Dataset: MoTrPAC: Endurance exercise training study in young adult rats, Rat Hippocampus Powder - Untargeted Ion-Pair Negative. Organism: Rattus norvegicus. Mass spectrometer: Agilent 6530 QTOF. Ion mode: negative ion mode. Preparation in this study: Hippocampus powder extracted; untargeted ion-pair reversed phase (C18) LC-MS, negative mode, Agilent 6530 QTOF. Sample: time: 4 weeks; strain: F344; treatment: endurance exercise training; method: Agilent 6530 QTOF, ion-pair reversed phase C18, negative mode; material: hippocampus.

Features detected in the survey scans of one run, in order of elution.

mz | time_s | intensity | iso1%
1132.492 | 1004 | 9.7e2 | -
932.586 | 1005 | 1.2e3 | -
402.297 | 1005 | 9.9e2 | -
736.522 | 1005 | 9.9e2 | -
852.502 | 1006 | 1.6e3 | 43
851.530 | 1006 | 9.9e2 | -
130.944 | 1006 | 9.7e2 | -
474.978 | 1006 | 9.3e2 | -
417.324 | 1007 | 2.8e3 | -
544.281 | 1007 | 2.1e3 | -
812.507 | 1007 | 9.6e2 | -
965.501 | 1007 | 9.2e2 | -
590.393 | 1008 | 1.2e3 | -
832.539 | 1008 | 9.7e2 | -
762.579 | 1009 | 2.1e3 | -
880.523 | 1009 | 1.8e3 | -
933.542 | 1009 | 1.4e3 | -
820.597 | 1009 | 1.4e3 | -
915.530 | 1009 | 1.2e3 | -
850.534 | 1010 | 1.8e3 | -
1047.516 | 1010 | 1.3e3 | -
1048.471 | 1011 | 1.5e3 | -
458.331 | 1011 | 1.2e3 | -
743.647 | 1011 | 1.1e3 | -
878.513 | 1012 | 2.3e3 | -
747.614 | 1012 | 1.3e3 | -
913.517 | 1012 | 1.0e3 | -
931.544 | 1012 | 1.0e3 | -
923.864 | 1012 | 9.9e2 | 74
819.594 | 1013 | 3.1e3 | -
1083.024 | 1013 | 2.1e3 | 122
209.950 | 1013 | 1.9e3 | -
545.283 | 1013 | 1.4e3 | -
494.329 | 1013 | 1.2e3 | -
835.536 | 1013 | 1.2e3 | -
390.312 | 1013 | 1.2e3 | -
1073.009 | 1013 | 1.1e3 | -
825.600 | 1013 | 1.1e3 | 69
744.642 | 1013 | 1.0e3 | -
1133.448 | 1013 | 9.7e2 | -
495.302 | 1013 | 9.4e2 | -
762.535 | 1014 | 1.8e3 | -
958.633 | 1014 | 1.2e3 | -
410.161 | 1014 | 1.0e3 | -
848.520 | 1014 | 9.2e2 | -
963.490 | 1015 | 1.2e3 | 58
842.584 | 1015 | 1.1e3 | -
847.548 | 1015 | 1.1e3 | -
513.992 | 1015 | 9.1e2 | -
763.540 | 1016 | 1.4e3 | -
484.276 | 1016 | 1.4e3 | -
917.548 | 1016 | 1.4e3 | -
1019.494 | 1016 | 1.3e3 | -
992.527 | 1016 | 1.2e3 | -
955.654 | 1016 | 1.1e3 | -
667.431 | 1016 | 9.9e2 | -
903.466 | 1017 | 1.8e3 | 80
820.588 | 1017 | 1.5e3 | -
1061.003 | 1017 | 9.5e2 | -
726.629 | 1017 | 8.9e2 | -
1018.013 | 1018 | 3.1e3 | 101
613.383 | 1018 | 1.3e3 | -
859.517 | 1018 | 1.0e3 | -
339.200 | 1018 | 1.0e3 | -
610.408 | 1018 | 8.9e2 | -
1054.228 | 1019 | 1.2e3 | -
387.025 | 1019 | 1.2e3 | -
554.006 | 1019 | 1.1e3 | -
1161.474 | 1019 | 9.2e2 | -
255.233 | 1020 | 1.5e3 | -
1039.021 | 1020 | 1.5e3 | 73
426.277 | 1020 | 1.2e3 | -
763.585 | 1020 | 9.3e2 | -
1060.497 | 1020 | 9.0e2 | -
626.546 | 1021 | 1.2e3 | -
935.552 | 1021 | 1.2e3 | -
1016.595 | 1021 | 1.2e3 | -
890.527 | 1021 | 9.9e2 | -
955.970 | 1021 | 9.4e2 | -
529.274 | 1022 | 3.8e3 | 30
538.198 | 1022 | 1.7e3 | -
845.560 | 1022 | 1.5e3 | -
673.528 | 1022 | 1.3e3 | -
985.831 | 1022 | 1.1e3 | -
536.227 | 1023 | 1.4e3 | -
636.425 | 1023 | 1.2e3 | -
696.253 | 1023 | 1.1e3 | -
852.503 | 1023 | 1.0e3 | 59
932.583 | 1023 | 1.0e3 | -
1043.862 | 1023 | 9.4e2 | -
429.253 | 1023 | 8.9e2 | -
895.772 | 1024 | 4.2e3 | 51
613.560 | 1024 | 3.7e3 | 49
652.501 | 1024 | 3.3e3 | 46
756.498 | 1024 | 2.7e3 | 53
650.530 | 1024 | 2.7e3 | 41
617.226 | 1024 | 2.0e3 | -
873.777 | 1024 | 1.7e3 | 48
611.277 | 1024 | 1.5e3 | -
1042.843 | 1024 | 1.2e3 | -
649.527 | 1025 | 3.1e3 | -
753.524 | 1025 | 2.0e3 | 61
620.200 | 1025 | 1.9e3 | -
465.175 | 1025 | 1.7e3 | -
507.278 | 1025 | 1.6e3 | -
734.505 | 1025 | 1.6e3 | 48
359.296 | 1025 | 1.6e3 | -
731.534 | 1025 | 1.5e3 | -
431.226 | 1025 | 1.3e3 | -
1090.842 | 1025 | 9.9e2 | -
834.657 | 1025 | 9.5e2 | -
977.773 | 1025 | 9.0e2 | -
535.223 | 1026 | 3.2e3 | -
425.276 | 1026 | 2.9e3 | -
510.254 | 1026 | 2.2e3 | 45
886.569 | 1026 | 1.9e3 | -
614.252 | 1026 | 1.8e3 | -
1014.810 | 1026 | 1.7e3 | -
957.975 | 1026 | 1.5e3 | -
937.980 | 1026 | 1.4e3 | 81
759.475 | 1026 | 1.0e3 | 78
539.505 | 1026 | 1.0e3 | -
1069.599 | 1026 | 1.0e3 | 124
432.228 | 1026 | 9.9e2 | -
1096.822 | 1026 | 9.2e2 | -
428.251 | 1027 | 2.4e3 | -
513.228 | 1027 | 1.3e3 | -
958.964 | 1028 | 1.8e3 | 102
572.313 | 1028 | 1.4e3 | -
859.540 | 1028 | 1.3e3 | -
781.576 | 1028 | 9.5e2 | -
736.511 | 1028 | 9.5e2 | -
957.474 | 1029 | 2.2e3 | 54
937.478 | 1029 | 2.0e3 | 55
639.398 | 1029 | 1.0e3 | -
947.969 | 1030 | 2.1e3 | 95
859.554 | 1030 | 1.3e3 | -
810.500 | 1030 | 1.1e3 | -
309.280 | 1031 | 4.0e3 | 21
1137.512 | 1031 | 2.8e3 | 100
734.621 | 1031 | 1.7e3 | -
842.578 | 1031 | 1.7e3 | -
748.604 | 1031 | 1.1e3 | -
1158.511 | 1031 | 1.0e3 | -
898.620 | 1031 | 1.0e3 | -
946.565 | 1031 | 9.7e2 | -
776.589 | 1031 | 9.4e2 | -
1076.028 | 1032 | 2.5e3 | -
394.257 | 1032 | 1.1e3 | -
834.642 | 1032 | 9.8e2 | -
894.638 | 1032 | 9.8e2 | -
615.534 | 1032 | 9.7e2 | -
836.524 | 1032 | 9.6e2 | -
862.576 | 1032 | 9.6e2 | -
1105.039 | 1033 | 3.6e3 | 108
958.621 | 1033 | 2.1e3 | 62
1180.002 | 1033 | 1.5e3 | 111
391.284 | 1033 | 1.5e3 | -
834.583 | 1033 | 1.4e3 | -
1115.019 | 1033 | 1.2e3 | 85
818.514 | 1033 | 9.3e2 | -
882.516 | 1033 | 9.2e2 | -
977.911 | 1034 | 1.4e3 | 64
856.563 | 1034 | 1.4e3 | -
862.630 | 1034 | 1.1e3 | -
1116.027 | 1035 | 2.6e3 | -
842.566 | 1035 | 1.1e3 | -
742.536 | 1035 | 1.0e3 | -
446.331 | 1036 | 3.5e3 | -
879.516 | 1036 | 1.2e3 | -
899.607 | 1036 | 9.1e2 | -
847.568 | 1037 | 1.3e3 | -
878.656 | 1037 | 1.2e3 | -
922.583 | 1037 | 9.3e2 | -
409.312 | 1038 | 2.9e3 | 45
763.558 | 1038 | 1.6e3 | -
780.517 | 1038 | 1.5e3 | -
798.536 | 1038 | 1.1e3 | -
836.539 | 1038 | 9.7e2 | -
813.579 | 1038 | 9.1e2 | -
799.685 | 1038 | 8.9e2 | -
701.595 | 1039 | 3.1e3 | -
796.552 | 1039 | 2.4e3 | -
850.530 | 1039 | 1.2e3 | -
1076.521 | 1040 | 1.9e3 | -
846.553 | 1040 | 1.8e3 | -
297.153 | 1040 | 1.5e3 | -
854.570 | 1040 | 1.3e3 | -
808.475 | 1040 | 9.7e2 | -
957.551 | 1040 | 9.4e2 | -
472.347 | 1041 | 2.6e3 | 49
726.625 | 1041 | 9.4e2 | -
1076.528 | 1042 | 2.8e3 | -
878.533 | 1042 | 2.0e3 | -
1013.509 | 1042 | 1.1e3 | -
863.486 | 1043 | 1.9e3 | -
878.658 | 1043 | 1.3e3 | -
814.525 | 1043 | 1.1e3 | -
428.325 | 1043 | 1.0e3 | -
865.504 | 1043 | 9.5e2 | -
